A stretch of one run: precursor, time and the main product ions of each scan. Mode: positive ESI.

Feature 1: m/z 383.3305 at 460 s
69.0704 = 194;
81.0703 = 365;
83.0860 = 169;
93.0702 = 253;
95.0858 = 1000;
97.1015 = 205;
107.0857 = 483;
109.1013 = 885;
119.0856 = 206;
121.1013 = 648;
123.1168 = 450;
133.1011 = 223;
135.1167 = 561;
147.1167 = 291;
149.1323 = 638;
159.1166 = 245;
161.1324 = 268;
163.1480 = 286;
173.1322 = 181;
191.1792 = 305;
205.1949 = 248;
383.3304 = 230

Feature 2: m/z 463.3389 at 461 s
81.0707 = 16;
95.0863 = 13;
131.0857 = 14;
146.1194 = 13;
355.2254 = 73;
389.6758 = 13;
403.3183 = 637;
404.3225 = 92;
450.4500 = 14;
463.3401 = 1000

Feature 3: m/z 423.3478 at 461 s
55.0550 = 169;
57.0706 = 70;
67.0549 = 431;
69.0706 = 307;
81.0704 = 765;
83.0861 = 284;
93.0704 = 90;
95.0860 = 1000;
97.1016 = 201;
107.0859 = 135;
109.1015 = 617;
119.0859 = 99;
121.1016 = 189;
123.1171 = 221;
133.1014 = 138;
135.1169 = 162;
137.1326 = 101;
147.1167 = 105;
149.1324 = 94;
161.1328 = 91;
175.1481 = 65;
225.1453 = 93

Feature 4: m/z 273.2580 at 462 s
67.0550 = 197;
69.0706 = 272;
81.0705 = 694;
83.0861 = 165;
93.0703 = 258;
95.0861 = 1000;
105.0701 = 154;
107.0860 = 465;
109.1016 = 799;
121.1015 = 409;
123.1171 = 326;
133.1016 = 164;
135.1170 = 328;
137.1325 = 164;
147.1172 = 187;
149.1327 = 652;
161.1329 = 183;
163.1482 = 570;
177.1639 = 271;
189.1640 = 164;
203.1796 = 178;
273.2576 = 337

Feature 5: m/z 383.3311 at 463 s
64.0050 = 238;
69.0705 = 190;
81.0704 = 487;
83.0861 = 218;
93.0703 = 251;
95.0860 = 1000;
97.1017 = 254;
107.0859 = 522;
109.1015 = 830;
119.0858 = 215;
121.1015 = 628;
123.1170 = 437;
133.1013 = 219;
135.1169 = 545;
147.1166 = 318;
149.1325 = 697;
159.1168 = 293;
161.1326 = 330;
163.1481 = 297;
191.1794 = 272;
205.1951 = 260;
383.3302 = 323

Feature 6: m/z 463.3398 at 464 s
83.0108 = 15;
95.0860 = 19;
403.3180 = 633;
404.3196 = 102;
463.3394 = 1000

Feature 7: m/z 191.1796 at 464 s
55.0549 = 51;
57.0706 = 28;
67.0548 = 26;
69.0705 = 202;
79.0546 = 32;
81.0704 = 89;
83.0860 = 107;
93.0703 = 157;
95.0859 = 592;
96.0890 = 24;
97.1015 = 84;
107.0858 = 296;
109.1014 = 281;
111.1170 = 24;
121.1013 = 624;
122.1047 = 28;
123.1170 = 58;
135.1168 = 527;
136.1200 = 32;
149.1324 = 124;
163.1484 = 20;
191.1793 = 1000

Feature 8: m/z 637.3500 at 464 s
63.9686 = 100;
245.0470 = 198;
245.0829 = 99;
262.0853 = 129;
271.0738 = 190;
273.0895 = 97;
276.0654 = 220;
287.0574 = 111;
303.0880 = 110;
304.0964 = 1000;
305.1033 = 323;
489.2299 = 108;
491.2448 = 411;
492.2495 = 77;
493.2615 = 162;
505.2628 = 93;
507.2774 = 316;
509.2925 = 629;
510.2991 = 77;
533.2692 = 79;
553.2820 = 77;
573.3090 = 103

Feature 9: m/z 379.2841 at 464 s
57.0706 = 38;
64.0511 = 42;
64.0551 = 30;
69.0705 = 62;
81.0703 = 38;
91.0545 = 31;
93.0703 = 208;
95.0859 = 34;
105.0702 = 59;
107.0858 = 405;
109.1016 = 49;
119.0858 = 33;
121.0650 = 110;
123.0442 = 39;
133.1012 = 484;
135.1169 = 206;
137.0595 = 30;
151.1116 = 39;
161.0960 = 495;
179.1066 = 1000;
180.1103 = 38;
197.1168 = 30

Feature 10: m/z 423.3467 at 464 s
55.0549 = 171;
67.0549 = 418;
69.0705 = 354;
81.0704 = 812;
83.0860 = 313;
93.0704 = 158;
95.0859 = 1000;
97.1016 = 251;
107.0858 = 278;
109.1014 = 794;
119.0858 = 192;
121.1014 = 333;
123.1170 = 301;
133.1013 = 203;
135.1169 = 253;
147.1167 = 204;
149.1324 = 164;
159.1169 = 159;
161.1323 = 200;
201.1638 = 167;
203.1794 = 187;
217.1952 = 182

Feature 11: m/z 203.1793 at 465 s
55.0549 = 75;
67.0548 = 56;
69.0705 = 83;
81.0704 = 99;
83.0860 = 56;
91.0546 = 45;
93.0704 = 55;
95.0860 = 401;
105.0702 = 243;
107.0859 = 228;
109.1015 = 271;
119.0857 = 450;
121.1013 = 139;
123.1171 = 43;
133.1013 = 643;
135.1169 = 53;
147.1168 = 612;
148.1198 = 40;
161.1324 = 317;
174.1404 = 43;
175.1480 = 96;
203.1794 = 1000

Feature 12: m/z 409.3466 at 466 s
69.0705 = 298;
81.0705 = 480;
93.0704 = 205;
95.0860 = 1000;
107.0859 = 662;
109.1016 = 749;
119.0858 = 347;
121.1014 = 525;
123.1171 = 293;
133.1014 = 318;
135.1169 = 432;
147.1168 = 290;
149.1324 = 429;
161.1323 = 317;
163.1481 = 414;
173.1326 = 214;
175.1482 = 830;
177.1634 = 222;
187.1479 = 213;
189.1640 = 395;
201.1638 = 206;
203.1791 = 315

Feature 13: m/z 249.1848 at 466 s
55.0550 = 90;
69.0705 = 70;
83.0861 = 62;
93.0704 = 63;
95.0860 = 190;
97.1018 = 58;
105.0701 = 53;
107.0858 = 142;
109.1015 = 150;
119.0857 = 174;
121.1014 = 116;
133.1013 = 251;
135.1167 = 84;
147.1169 = 212;
149.1326 = 74;
153.0907 = 74;
161.1326 = 105;
167.1068 = 69;
189.1638 = 123;
203.1794 = 1000;
204.1824 = 88;
249.1849 = 47

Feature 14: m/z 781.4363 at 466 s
137.0577 = 80;
197.0789 = 219;
251.1259 = 1000;
252.1289 = 58;
265.1416 = 459;
266.1449 = 32;
311.1471 = 417;
312.1503 = 40;
365.1942 = 747;
366.1976 = 88;
379.2099 = 498;
380.2138 = 60;
425.2153 = 193;
479.2633 = 127;
493.2785 = 168;
494.2801 = 28;
539.2840 = 51;
607.3436 = 46

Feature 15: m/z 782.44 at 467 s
137.0572 = 103;
184.0733 = 28;
197.0784 = 226;
251.1251 = 1000;
252.1283 = 168;
265.1407 = 430;
266.1440 = 86;
311.1461 = 386;
312.1499 = 69;
365.1931 = 725;
366.1964 = 178;
379.2087 = 450;
380.2121 = 137;
425.2137 = 151;
426.2177 = 54;
479.2616 = 108;
480.2642 = 49;
493.2767 = 125;
494.2805 = 59;
539.2815 = 37;
607.3455 = 32;
608.3482 = 20

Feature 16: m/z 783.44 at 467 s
137.0575 = 143;
184.0735 = 155;
197.0787 = 265;
198.0821 = 81;
251.1257 = 1000;
252.1291 = 510;
253.1316 = 74;
265.1414 = 436;
266.1449 = 212;
311.1468 = 364;
312.1502 = 231;
365.1939 = 588;
366.1972 = 559;
367.1998 = 117;
379.2097 = 347;
380.2131 = 350;
381.2156 = 80;
425.2147 = 99;
426.2183 = 107;
480.2649 = 121;
493.2789 = 82;
494.2818 = 139

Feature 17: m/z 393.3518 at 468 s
69.0705 = 412;
81.0704 = 604;
83.0860 = 379;
95.0860 = 1000;
107.0857 = 342;
109.1015 = 542;
119.0858 = 345;
121.1014 = 392;
123.1170 = 333;
133.1013 = 275;
135.1170 = 271;
137.1326 = 255;
147.1168 = 277;
149.1326 = 379;
159.1169 = 392;
161.1328 = 254;
163.1482 = 290;
175.1481 = 242;
187.1481 = 326;
189.1638 = 262;
215.1794 = 279;
393.3518 = 286

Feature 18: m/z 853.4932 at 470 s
64.0457 = 64;
137.0574 = 80;
155.0680 = 65;
251.1256 = 1000;
252.1291 = 61;
265.1413 = 409;
266.1446 = 28;
269.1362 = 396;
270.1395 = 23;
365.1938 = 879;
366.1970 = 85;
379.2094 = 486;
380.2122 = 53;
383.2042 = 253;
384.2074 = 23;
479.2629 = 169;
493.2775 = 198;
494.2797 = 33;
497.2736 = 117;
593.3278 = 22;
607.3450 = 52;
611.3380 = 32

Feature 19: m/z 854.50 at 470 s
64.0041 = 27;
137.0572 = 89;
155.0678 = 71;
251.1253 = 1000;
252.1286 = 165;
265.1410 = 393;
266.1446 = 78;
269.1358 = 401;
270.1393 = 70;
365.1934 = 791;
366.1968 = 229;
379.2090 = 446;
380.2124 = 123;
383.2041 = 224;
384.2074 = 71;
479.2614 = 122;
480.2639 = 54;
493.2772 = 167;
494.2805 = 71;
497.2715 = 104;
498.2762 = 41;
607.3473 = 36

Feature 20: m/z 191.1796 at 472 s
55.0548 = 63;
57.0704 = 39;
67.0546 = 37;
69.0703 = 232;
79.0544 = 36;
81.0703 = 98;
83.0858 = 143;
93.0701 = 186;
95.0857 = 694;
97.1013 = 89;
107.0856 = 342;
109.0758 = 50;
109.1012 = 338;
110.0714 = 48;
121.1011 = 664;
122.0710 = 40;
123.1165 = 52;
135.1166 = 591;
149.0816 = 143;
149.1321 = 186;
150.1020 = 45;
191.1789 = 1000

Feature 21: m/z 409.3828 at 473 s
69.0704 = 263;
81.0703 = 562;
83.0859 = 184;
93.0702 = 193;
95.0858 = 1000;
107.0857 = 384;
109.1013 = 746;
119.0855 = 209;
121.1012 = 437;
123.1168 = 445;
133.1009 = 196;
135.1167 = 446;
137.1323 = 379;
147.1165 = 226;
149.1322 = 511;
161.1324 = 244;
163.1479 = 398;
175.1479 = 169;
189.1635 = 280;
191.1790 = 390;
203.1791 = 181;
217.1948 = 171

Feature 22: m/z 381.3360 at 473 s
55.0549 = 317;
57.0705 = 668;
67.0548 = 542;
69.0704 = 681;
71.0860 = 428;
79.0547 = 139;
81.0703 = 927;
83.0859 = 625;
85.1015 = 258;
93.0702 = 306;
95.0858 = 1000;
97.0650 = 173;
97.1014 = 459;
107.0857 = 281;
109.1013 = 506;
111.0805 = 100;
111.1168 = 118;
121.1012 = 460;
123.1169 = 168;
135.1166 = 387;
149.1323 = 202;
163.1481 = 98

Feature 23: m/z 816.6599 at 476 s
60.0454 = 1000;
67.0552 = 59;
69.0708 = 52;
72.0453 = 48;
81.0708 = 110;
83.0864 = 49;
85.0293 = 75;
93.0708 = 42;
95.0864 = 114;
97.0293 = 36;
97.1019 = 43;
102.0557 = 82;
107.0862 = 37;
109.1020 = 66;
121.1019 = 49;
123.1177 = 35;
250.2540 = 59;
262.2540 = 80;
268.2645 = 34;
280.2647 = 391;
281.2680 = 40;
298.2754 = 251

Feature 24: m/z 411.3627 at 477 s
57.0707 = 460;
67.0550 = 288;
69.0706 = 712;
71.0863 = 349;
81.0705 = 969;
83.0861 = 362;
93.0705 = 409;
95.0861 = 1000;
105.0703 = 455;
107.0860 = 481;
109.1016 = 657;
119.0858 = 340;
121.1015 = 418;
123.1172 = 362;
131.0856 = 267;
133.1013 = 299;
135.1169 = 429;
145.1013 = 321;
147.1171 = 333;
149.1326 = 294;
157.1013 = 452;
159.1170 = 384

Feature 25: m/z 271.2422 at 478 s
57.0706 = 153;
69.0705 = 156;
81.0704 = 383;
93.0703 = 192;
95.0860 = 532;
105.0702 = 293;
107.0859 = 448;
109.1015 = 717;
119.0858 = 287;
121.1014 = 315;
123.1171 = 259;
131.0857 = 156;
133.1013 = 165;
147.1167 = 216;
149.1326 = 592;
161.1325 = 364;
163.1482 = 405;
175.1482 = 297;
187.1482 = 161;
201.1638 = 291;
215.1795 = 470;
271.2420 = 1000

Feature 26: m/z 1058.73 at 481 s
1057.7244 = 937;
1058.7274 = 1000

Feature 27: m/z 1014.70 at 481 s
1013.6979 = 965;
1014.7009 = 1000

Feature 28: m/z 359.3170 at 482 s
55.0552 = 71;
57.0345 = 99;
57.0709 = 1000;
67.0552 = 204;
69.0708 = 195;
71.0864 = 856;
75.0448 = 38;
81.0707 = 328;
83.0864 = 184;
85.1020 = 498;
95.0863 = 498;
97.1020 = 168;
109.1019 = 260;
111.1177 = 62;
123.1177 = 101;
341.3071 = 35

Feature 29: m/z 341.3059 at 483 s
55.0552 = 92;
57.0345 = 247;
57.0709 = 1000;
58.0742 = 24;
63.8997 = 78;
63.9034 = 28;
67.0552 = 133;
69.0708 = 153;
71.0865 = 716;
81.0708 = 204;
83.0864 = 162;
85.1021 = 450;
89.0607 = 58;
95.0864 = 308;
97.1020 = 102;
103.0762 = 38;
109.1020 = 150;
111.1177 = 36;
117.0916 = 21;
123.1176 = 51;
135.1175 = 23;
341.3067 = 89

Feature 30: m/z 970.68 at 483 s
969.6713 = 1000;
970.6745 = 989

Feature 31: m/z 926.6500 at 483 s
925.6449 = 1000;
926.6484 = 984

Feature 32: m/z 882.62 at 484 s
881.6155 = 1000;
882.6183 = 922

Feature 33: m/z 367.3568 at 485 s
55.0549 = 278;
57.0706 = 1000;
67.0549 = 186;
69.0705 = 662;
71.0861 = 701;
81.0704 = 393;
83.0860 = 642;
85.1016 = 413;
93.0702 = 214;
95.0859 = 475;
97.0653 = 181;
97.1014 = 462;
107.0858 = 280;
109.1015 = 277;
111.0808 = 132;
111.1169 = 172;
121.1013 = 404;
123.1170 = 131;
135.1168 = 355;
139.1119 = 112;
149.1324 = 241;
163.1479 = 155

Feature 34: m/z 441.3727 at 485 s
57.0706 = 278;
63.8958 = 609;
69.0704 = 260;
81.0704 = 452;
83.0862 = 297;
89.0602 = 447;
95.0860 = 1000;
107.0858 = 615;
109.1014 = 872;
119.0858 = 322;
121.1015 = 812;
123.1172 = 323;
133.1013 = 304;
135.1169 = 465;
137.1324 = 368;
147.1169 = 313;
149.1325 = 358;
161.1325 = 323;
163.1477 = 304;
177.1641 = 646;
189.1638 = 251;
203.1796 = 371

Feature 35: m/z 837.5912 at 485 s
96.7672 = 10;
837.5903 = 1000

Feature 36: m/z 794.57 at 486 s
793.5632 = 1000;
794.5662 = 798

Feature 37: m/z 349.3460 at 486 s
55.0549 = 433;
57.0706 = 429;
67.0549 = 386;
69.0705 = 1000;
71.0862 = 262;
79.0549 = 71;
81.0704 = 608;
83.0860 = 871;
85.1016 = 188;
93.0703 = 139;
95.0859 = 732;
97.0652 = 74;
97.1016 = 696;
107.0859 = 157;
109.1015 = 484;
111.1170 = 275;
121.1013 = 323;
123.1170 = 221;
135.1167 = 246;
137.1325 = 75;
149.1326 = 133;
349.3457 = 86

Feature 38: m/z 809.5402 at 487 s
84.0636 = 21;
137.0576 = 79;
225.1098 = 170;
251.1255 = 1000;
252.1288 = 29;
265.1411 = 447;
266.1456 = 39;
339.1778 = 390;
365.1942 = 877;
366.1953 = 88;
379.2096 = 530;
380.2129 = 49;
453.2458 = 162;
454.2480 = 24;
467.8155 = 21;
479.2611 = 162;
493.2780 = 211;
567.3124 = 23;
607.3423 = 29;
809.5402 = 855

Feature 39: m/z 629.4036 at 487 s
89.0603 = 277;
133.0860 = 62;
230.2486 = 29;
237.2874 = 23;
629.4009 = 1000

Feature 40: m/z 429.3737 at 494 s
55.0549 = 48;
57.0707 = 238;
69.0705 = 230;
71.0862 = 169;
81.0705 = 137;
83.0861 = 99;
85.1017 = 83;
95.0860 = 107;
97.1018 = 49;
109.1016 = 65;
149.0962 = 130;
163.1119 = 190;
165.0912 = 1000;
166.0946 = 53;
175.1121 = 79;
177.0913 = 148;
177.1273 = 57;
191.1070 = 171;
201.1282 = 51;
205.1227 = 132;
219.1385 = 57;
311.2946 = 221

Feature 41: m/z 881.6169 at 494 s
95.0860 = 6;
597.4335 = 14;
881.6113 = 1000

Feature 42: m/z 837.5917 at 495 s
96.7750 = 11;
837.5877 = 1000

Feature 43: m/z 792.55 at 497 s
64.0073 = 38;
89.0599 = 8;
507.2771 = 49;
508.2800 = 15;
792.5518 = 1000

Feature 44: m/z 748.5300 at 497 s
89.0602 = 11;
463.2512 = 47;
464.2538 = 15;
748.5255 = 1000

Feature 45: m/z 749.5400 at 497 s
463.2516 = 12;
464.2550 = 13;
749.5333 = 1000

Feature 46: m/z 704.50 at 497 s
89.0602 = 9;
419.2247 = 33;
420.2282 = 10;
704.4996 = 1000

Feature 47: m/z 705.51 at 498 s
419.2270 = 12;
420.2266 = 13;
705.5076 = 1000

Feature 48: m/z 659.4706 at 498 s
375.1993 = 29;
376.2031 = 6;
659.4707 = 1000

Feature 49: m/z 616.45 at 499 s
331.1731 = 30;
332.1770 = 8;
616.4488 = 1000

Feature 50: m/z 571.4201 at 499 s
63.8422 = 14;
287.1471 = 22;
571.4197 = 1000

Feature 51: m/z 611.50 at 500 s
57.0708 = 27;
63.9130 = 21;
71.0865 = 24;
89.0606 = 130;
133.0866 = 37;
311.2958 = 1000;
312.2991 = 339

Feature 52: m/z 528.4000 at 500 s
63.8344 = 23;
243.1211 = 27;
528.3975 = 1000

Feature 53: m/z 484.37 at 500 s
63.8519 = 32;
199.0951 = 14;
484.3710 = 1000

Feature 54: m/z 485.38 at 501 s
89.0602 = 7;
485.3789 = 1000

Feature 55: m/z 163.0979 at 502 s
54.0346 = 945;
55.0379 = 25;
56.0502 = 28;
68.0502 = 32;
72.9378 = 23;
81.0453 = 734;
82.0530 = 41;
83.0611 = 23;
95.0609 = 131;
97.0766 = 48;
107.0858 = 45;
110.0720 = 35;
113.9640 = 114;
120.0560 = 36;
121.0642 = 79;
121.0762 = 73;
122.0715 = 1000;
123.0792 = 76;
136.0870 = 388;
140.0822 = 61;
146.0714 = 48;
163.0979 = 981

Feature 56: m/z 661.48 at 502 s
64.0362 = 38;
95.0860 = 6;
661.4849 = 1000

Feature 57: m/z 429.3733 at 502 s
57.0706 = 181;
64.0331 = 43;
69.0706 = 41;
71.0862 = 141;
81.0705 = 53;
85.1018 = 69;
95.0860 = 64;
109.1016 = 41;
137.0964 = 30;
149.0962 = 100;
163.1119 = 151;
164.0834 = 94;
165.0912 = 1000;
166.0943 = 54;
175.1121 = 42;
177.0912 = 135;
187.1117 = 30;
191.1067 = 134;
201.1280 = 36;
205.1225 = 125;
219.1380 = 61;
311.2948 = 72

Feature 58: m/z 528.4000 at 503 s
89.0602 = 19;
243.1204 = 24;
528.3959 = 1000

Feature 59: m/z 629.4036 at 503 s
89.0603 = 113;
133.0861 = 30;
207.1359 = 110;
225.1463 = 940;
226.1495 = 38;
243.0998 = 105;
409.2928 = 1000;
410.2956 = 95

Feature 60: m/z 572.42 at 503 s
89.0602 = 22;
287.1458 = 32;
288.1486 = 9;
572.4219 = 1000

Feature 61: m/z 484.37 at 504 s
57.0705 = 14;
81.0704 = 14;
83.0860 = 8;
89.0605 = 26;
95.0860 = 18;
199.0948 = 14;
484.3692 = 1000

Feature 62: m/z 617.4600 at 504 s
81.0706 = 11;
89.0603 = 5;
95.0863 = 12;
107.0861 = 5;
109.1018 = 9;
121.1014 = 8;
617.4586 = 1000

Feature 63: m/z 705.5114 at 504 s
333.2027 = 5;
393.2267 = 6;
547.3972 = 12;
645.4674 = 19;
705.5107 = 1000

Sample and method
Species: Euphorbiaceae
Instrument: Q-Exactive Plus
Preparation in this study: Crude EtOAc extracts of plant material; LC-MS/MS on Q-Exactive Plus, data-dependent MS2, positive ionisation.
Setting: New Caledonia
Material: plant crude extract
Method: Q-Exactive Plus, ddMS2, positive mode
Extract: ethyl acetate
Dataset: New Caledonian Euphorbiaceae part2
